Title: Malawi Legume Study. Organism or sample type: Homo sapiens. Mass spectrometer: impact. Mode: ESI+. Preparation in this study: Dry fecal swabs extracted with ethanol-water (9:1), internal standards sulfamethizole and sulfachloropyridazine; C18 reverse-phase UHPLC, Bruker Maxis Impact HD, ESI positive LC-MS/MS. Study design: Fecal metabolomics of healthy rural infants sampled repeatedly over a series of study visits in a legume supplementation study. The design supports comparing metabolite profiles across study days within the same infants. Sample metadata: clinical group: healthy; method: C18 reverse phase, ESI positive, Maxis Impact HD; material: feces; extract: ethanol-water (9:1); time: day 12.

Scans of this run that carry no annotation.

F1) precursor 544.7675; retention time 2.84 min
85.0278 5
115.0425 5
128.0726 7
163.0625 4
229.1660 3
457.1968 3
457.7081 5
479.1451 4
534.7473 9
535.2531 6
535.7036 6
535.7603 100
535.8533 3
536.2628 60
536.7196 4
536.7603 23
537.2706 9
544.7642 32

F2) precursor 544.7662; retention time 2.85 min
145.0513 3
161.1329 3
337.7699 2
361.1030 2
430.3305 2
431.3181 2
436.2398 2
469.7377 3
499.2415 2
534.7574 9
535.2476 8
535.7622 100
536.2635 64
536.7651 21
537.2692 9
537.7646 4
543.1796 3
544.7693 4

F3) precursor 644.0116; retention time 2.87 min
99.9893 8
146.0742 9
158.0254 8
215.1451 11
228.0904 8
328.9589 9
352.9649 8
424.4044 9
477.7106 9
510.1648 11
518.0141 10
550.8759 9
570.2020 11
598.8744 9
634.2242 9
641.3834 11
642.3478 10
644.0106 100

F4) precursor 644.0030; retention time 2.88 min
131.0812 10
169.0804 10
283.0792 8
340.1754 12
345.9100 9
446.0026 8
467.6902 10
475.1636 8
482.1053 9
487.0959 8
489.5586 8
507.2941 10
526.2312 9
527.7623 10
562.1610 8
604.3521 11
641.0106 12
644.0126 100

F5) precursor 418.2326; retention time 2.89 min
103.0554 9
155.0085 8
162.1147 9
166.0799 14
187.0061 9
193.0899 13
217.9914 9
239.1402 8
251.1695 9
275.1295 9
293.1482 20
294.1535 82
295.1549 20
353.2125 10
376.3648 11
416.2196 9
416.2618 15
418.2384 100

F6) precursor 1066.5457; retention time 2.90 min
109.0292 3
145.0460 3
147.0563 3
181.0758 3
255.2121 8
273.2132 5
296.0986 4
525.4818 4
542.1064 3
622.0264 4
739.1450 3
903.5056 3
1048.5298 26
1049.5234 17
1050.5526 3
1051.5210 3
1064.5548 4
1066.5475 100

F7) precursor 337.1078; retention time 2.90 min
85.0666 5
86.0965 10
125.0812 4
129.1064 5
146.0603 3
157.0666 4
164.0755 11
187.9952 3
199.1831 4
203.0857 3
262.1642 3
279.9385 5
284.1442 4
290.9328 3
300.1614 3
301.0670 4
308.8966 5
337.1051 100

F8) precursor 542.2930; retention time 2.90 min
121.0672 6
127.0381 7
145.0506 5
259.0846 6
295.1075 9
325.1171 5
448.3363 8
449.3419 8
457.2064 39
457.7069 15
458.2113 5
483.5504 6
512.2417 9
527.2461 6
534.7631 7
535.7613 100
536.2643 67
536.7678 8

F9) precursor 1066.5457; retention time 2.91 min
103.0283 4
145.0488 4
256.2219 8
430.3341 9
451.9246 6
499.2779 7
665.4514 5
722.5362 4
723.0819 7
733.2746 4
887.7584 6
902.5367 4
994.4958 5
999.9959 5
1048.5306 36
1049.5195 20
1050.5388 8
1066.5424 100

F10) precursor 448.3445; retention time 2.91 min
158.0198 10
161.1344 16
189.0899 10
233.1711 10
255.2203 15
273.2214 16
277.1172 10
336.1738 10
362.1174 10
389.0919 11
393.6710 11
395.1738 11
401.8342 12
411.8270 10
430.3341 100
431.3288 15
446.3092 12
448.3498 57

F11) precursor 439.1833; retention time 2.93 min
105.0582 8
137.0559 9
147.0432 6
181.0520 6
228.1293 6
229.1578 12
248.2365 7
256.0595 11
271.9926 9
284.0610 7
335.0155 7
364.1291 9
377.1828 9
391.0870 7
422.1499 12
423.1628 7
437.1719 7
439.1847 100

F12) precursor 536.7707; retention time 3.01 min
112.0769 2
133.0473 3
145.0487 3
414.3358 3
526.7639 3
527.7645 100
528.2656 45
528.7679 28
529.2750 8

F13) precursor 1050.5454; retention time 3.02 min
182.1349 3
528.2855 5
576.3849 5
576.9795 3
666.0623 3
730.7154 3
913.2763 3
1030.9690 4
1032.3317 4
1032.4332 6
1032.5354 100
1033.3500 4
1033.5388 69
1034.5406 21
1035.4797 4
1035.5536 7
1048.5348 4
1050.5459 14

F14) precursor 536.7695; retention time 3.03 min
112.0766 2
163.0588 3
414.3440 3
526.7589 3
527.7655 100
528.2657 46
528.7675 20
529.2632 4
529.7551 2

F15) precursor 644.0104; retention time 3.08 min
215.0760 11
227.1801 8
231.1049 9
287.9596 10
337.2370 10
342.2059 8
397.7076 16
426.2702 9
467.8672 12
471.9250 8
478.1220 12
485.7070 9
521.2615 9
546.0894 9
622.0716 9
635.3854 10
641.3622 11
644.0152 100

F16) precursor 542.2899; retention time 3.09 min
186.1430 9
189.0193 9
211.9619 9
235.1227 10
290.0097 9
347.0910 10
369.1388 9
380.2016 9
443.0618 12
445.9579 9
452.1621 11
457.2073 19
458.2203 11
471.2332 9
525.2651 9
533.2982 12
535.7686 100
536.2673 76

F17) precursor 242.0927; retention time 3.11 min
122.0331 6
137.0597 35
160.9921 18
172.0685 5
174.0432 5
179.0017 7
183.0726 5
197.0147 11
207.0743 5
208.0709 5
215.0246 8
221.0137 7
221.0916 11
229.0828 10
235.0748 5
238.0155 7
239.0196 5
242.0940 100

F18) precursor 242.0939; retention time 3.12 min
113.0829 6
137.0600 52
165.0398 4
167.0145 4
169.0512 6
177.0455 5
178.9648 4
179.0046 9
197.0081 9
198.0130 7
198.0489 5
215.0254 11
217.0775 6
219.0098 4
221.0941 5
229.0567 4
229.0919 10
242.0932 100

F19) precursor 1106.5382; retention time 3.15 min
140.1030 8
145.0488 8
163.0587 7
253.1873 11
255.2090 10
857.9594 6
923.3458 5
999.4924 5
1028.5055 11
1029.5344 6
1030.5247 10
1046.5280 29
1047.5281 18
1048.5269 19
1049.5371 12
1050.5255 5
1088.5190 14
1106.5428 100

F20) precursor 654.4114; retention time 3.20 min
161.1335 5
255.2107 14
256.2138 3
435.2746 5
545.3486 8
546.3515 3
574.3743 12
575.3799 6
592.3848 46
593.3882 18
594.3872 3
634.3941 7
635.3983 2
652.4065 100
654.4122 9

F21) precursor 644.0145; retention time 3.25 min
116.0872 8
127.0466 10
183.1118 9
189.1054 7
229.1150 8
235.1036 7
321.0760 11
335.0069 7
338.9364 11
383.0760 9
396.9572 7
404.8983 9
453.9006 9
464.0203 8
482.1025 7
517.9596 7
546.6280 14
644.0132 100

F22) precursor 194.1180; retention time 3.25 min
97.1012 8
135.0473 15
137.0556 5
156.0694 7
169.9579 5
172.9827 7
174.8000 10
178.9926 9
190.9534 5
194.1151 100

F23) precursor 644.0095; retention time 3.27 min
155.0840 11
217.0608 11
251.9045 12
291.0122 15
321.0252 10
354.8898 11
393.0554 13
428.0484 11
503.8664 13
516.8096 11
542.2316 11
545.8143 11
553.4267 11
594.5880 11
622.0294 14
622.1032 11
641.2618 17
644.0099 100

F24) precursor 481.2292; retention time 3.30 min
79.0553 6
110.0695 13
156.0755 18
203.1510 6
213.1617 8
307.1140 10
307.9769 6
352.1508 6
415.8784 6
420.2855 15
422.3039 8
438.2101 6
438.2968 22
446.0155 9
466.2917 24
466.4723 6
479.1944 9
481.2276 100

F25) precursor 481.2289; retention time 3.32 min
89.0608 23
156.0740 42
183.0078 24
232.1565 27
235.1060 24
306.0984 28
344.0825 26
391.2805 26
413.2438 27
420.2822 43
438.2950 100
458.8492 26
462.2797 36
466.2875 82
467.2854 27
477.2117 36
478.2731 39
481.2341 39

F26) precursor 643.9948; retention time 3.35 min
183.1156 59
320.1707 55
348.0876 60
381.0446 60
384.1382 62
423.0446 62
428.4234 72
483.7024 53
503.5702 90
508.1452 55
520.6224 52
532.0656 91
537.4678 91
593.6127 59
602.0245 59
641.0186 100
641.3795 72
642.3113 53

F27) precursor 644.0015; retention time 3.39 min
122.0637 9
155.0961 9
186.1254 15
211.1354 10
215.1393 15
226.8222 9
244.8863 10
302.0893 12
433.1814 9
480.2022 9
504.0320 8
556.1542 11
592.1744 11
609.7540 12
622.0312 10
626.1670 8
640.9847 11
644.0025 100

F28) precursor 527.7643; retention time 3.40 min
84.0503 8
174.9659 7
250.9255 11
261.1294 7
275.9198 7
302.1471 8
371.2005 9
445.0676 7
446.1175 7
481.7919 7
482.9412 8
484.2092 7
485.2116 8
503.2162 8
512.2596 8
515.5277 8
517.2603 10
527.7676 100

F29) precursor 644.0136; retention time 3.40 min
86.0943 9
147.0474 10
247.0705 8
315.2247 13
337.0936 11
477.2105 8
487.9941 9
488.3409 9
501.1478 8
522.2085 11
524.6533 9
529.1747 8
536.2657 9
547.6746 11
580.1033 12
610.1931 9
622.2881 8
644.0123 100

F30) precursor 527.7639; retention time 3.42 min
140.0699 5
142.9387 5
151.9813 5
173.1339 5
221.1055 5
259.0634 6
329.1543 5
355.0443 5
355.0990 5
355.1350 5
377.0923 5
414.3414 5
426.8585 7
456.2066 6
482.2452 5
519.7581 6
525.3339 7
527.7647 100
